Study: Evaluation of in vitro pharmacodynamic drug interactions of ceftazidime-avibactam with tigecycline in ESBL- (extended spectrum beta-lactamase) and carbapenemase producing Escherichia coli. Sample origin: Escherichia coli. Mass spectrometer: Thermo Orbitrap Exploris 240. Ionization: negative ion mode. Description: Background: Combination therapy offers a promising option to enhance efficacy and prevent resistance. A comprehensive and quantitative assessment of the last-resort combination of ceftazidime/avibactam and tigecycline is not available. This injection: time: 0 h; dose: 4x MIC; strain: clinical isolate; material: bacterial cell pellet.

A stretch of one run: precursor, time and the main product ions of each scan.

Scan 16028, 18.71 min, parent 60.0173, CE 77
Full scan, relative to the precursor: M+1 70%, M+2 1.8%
++++ [over 50%]	60.017
+ [up to 4%]	59.014, 59.985

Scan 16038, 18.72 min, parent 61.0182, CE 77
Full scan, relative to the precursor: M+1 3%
++++ [over 50%]	61.018
+ [up to 4%]	60.993

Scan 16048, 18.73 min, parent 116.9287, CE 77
++++ [over 50%]	116.929
+++ [15 to 50%]	99.926
+ [up to 4%]	94.081

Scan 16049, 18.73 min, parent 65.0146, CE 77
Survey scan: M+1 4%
++++ [over 50%]	65.015
+ [up to 4%]	43.567

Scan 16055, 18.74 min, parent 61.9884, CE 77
++++ [over 50%]	61.988
++ [4 to 15%]	45.994

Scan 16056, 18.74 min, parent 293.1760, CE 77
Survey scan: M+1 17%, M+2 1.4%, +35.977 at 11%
++++ [over 50%]	220.147, 221.155, 236.106
++ [4 to 15%]	71.014, 192.117, 193.161, 221.182, 274.882, 293.180
+ [up to 4%]	84.961, 96.960, 160.896, 220.781

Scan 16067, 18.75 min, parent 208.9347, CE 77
++++ [over 50%]	48.272, 48.482, 50.191, 56.778, 57.069, 63.187, 69.596, 80.231, 106.373, 106.613, 137.571, 140.039, 140.535, 142.297, 183.599

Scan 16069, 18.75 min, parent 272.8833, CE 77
++++ [over 50%]	116.929
+++ [15 to 50%]	99.926
++ [4 to 15%]	111.867

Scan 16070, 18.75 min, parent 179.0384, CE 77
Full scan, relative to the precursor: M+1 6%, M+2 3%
++++ [over 50%]	75.937, 87.050

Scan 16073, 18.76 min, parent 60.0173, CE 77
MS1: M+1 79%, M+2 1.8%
++++ [over 50%]	60.017
+ [up to 4%]	59.986

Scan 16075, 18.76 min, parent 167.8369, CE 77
++++ [over 50%]	132.868
+++ [15 to 50%]	167.837
++ [4 to 15%]	67.983

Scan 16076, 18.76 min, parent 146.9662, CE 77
++++ [over 50%]	61.988
++ [4 to 15%]	45.994
+ [up to 4%]	50.043, 54.945, 99.132, 128.936

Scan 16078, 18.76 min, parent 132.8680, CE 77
++++ [over 50%]	132.868
+++ [15 to 50%]	65.015
++ [4 to 15%]	51.988, 81.071, 106.041

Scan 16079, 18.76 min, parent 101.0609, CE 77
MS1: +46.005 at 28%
++++ [over 50%]	101.061
+++ [15 to 50%]	99.039

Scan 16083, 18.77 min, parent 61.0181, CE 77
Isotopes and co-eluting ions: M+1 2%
++++ [over 50%]	61.018
+ [up to 4%]	60.993

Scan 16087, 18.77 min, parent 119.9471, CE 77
++++ [over 50%]	61.988
++ [4 to 15%]	69.113, 70.228, 74.112, 77.387, 100.804

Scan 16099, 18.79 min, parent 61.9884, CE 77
++++ [over 50%]	61.988
++ [4 to 15%]	45.994

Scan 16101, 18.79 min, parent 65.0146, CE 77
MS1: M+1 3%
++++ [over 50%]	65.015
+ [up to 4%]	64.007

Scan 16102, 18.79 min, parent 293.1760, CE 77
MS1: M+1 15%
++++ [over 50%]	220.147, 221.155, 236.105
++ [4 to 15%]	71.014, 96.960, 192.117, 293.178
+ [up to 4%]	122.163, 148.054, 220.174

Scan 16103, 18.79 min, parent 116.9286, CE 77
++++ [over 50%]	116.929
+++ [15 to 50%]	99.926
+ [up to 4%]	77.967, 90.010

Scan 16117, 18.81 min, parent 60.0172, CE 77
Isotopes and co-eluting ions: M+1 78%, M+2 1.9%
++++ [over 50%]	60.017
+ [up to 4%]	59.985

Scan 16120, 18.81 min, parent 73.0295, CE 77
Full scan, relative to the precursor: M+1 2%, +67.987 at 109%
++++ [over 50%]	73.030
+ [up to 4%]	40.330

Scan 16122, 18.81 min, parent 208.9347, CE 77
++++ [over 50%]	55.797, 56.405, 60.951

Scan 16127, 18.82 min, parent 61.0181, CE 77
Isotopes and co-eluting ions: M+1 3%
++++ [over 50%]	61.018
+ [up to 4%]	60.993

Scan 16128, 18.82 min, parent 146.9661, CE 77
++++ [over 50%]	61.988
+ [up to 4%]	41.917, 45.994, 101.019

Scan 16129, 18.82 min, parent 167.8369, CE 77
++++ [over 50%]	132.868
++ [4 to 15%]	41.147, 167.836

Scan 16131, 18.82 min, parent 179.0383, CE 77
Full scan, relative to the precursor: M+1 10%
++++ [over 50%]	77.595, 94.159, 94.929, 126.708

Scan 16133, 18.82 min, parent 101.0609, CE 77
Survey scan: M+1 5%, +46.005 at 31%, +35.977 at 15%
++++ [over 50%]	101.061
+++ [15 to 50%]	62.960, 91.659, 95.371
++ [4 to 15%]	83.052

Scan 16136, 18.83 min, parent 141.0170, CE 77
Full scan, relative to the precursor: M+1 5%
++++ [over 50%]	59.014
+ [up to 4%]	114.239

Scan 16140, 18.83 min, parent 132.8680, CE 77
++++ [over 50%]	132.868
+++ [15 to 50%]	106.041
++ [4 to 15%]	45.017, 65.015, 66.025, 91.030, 115.004, 124.027
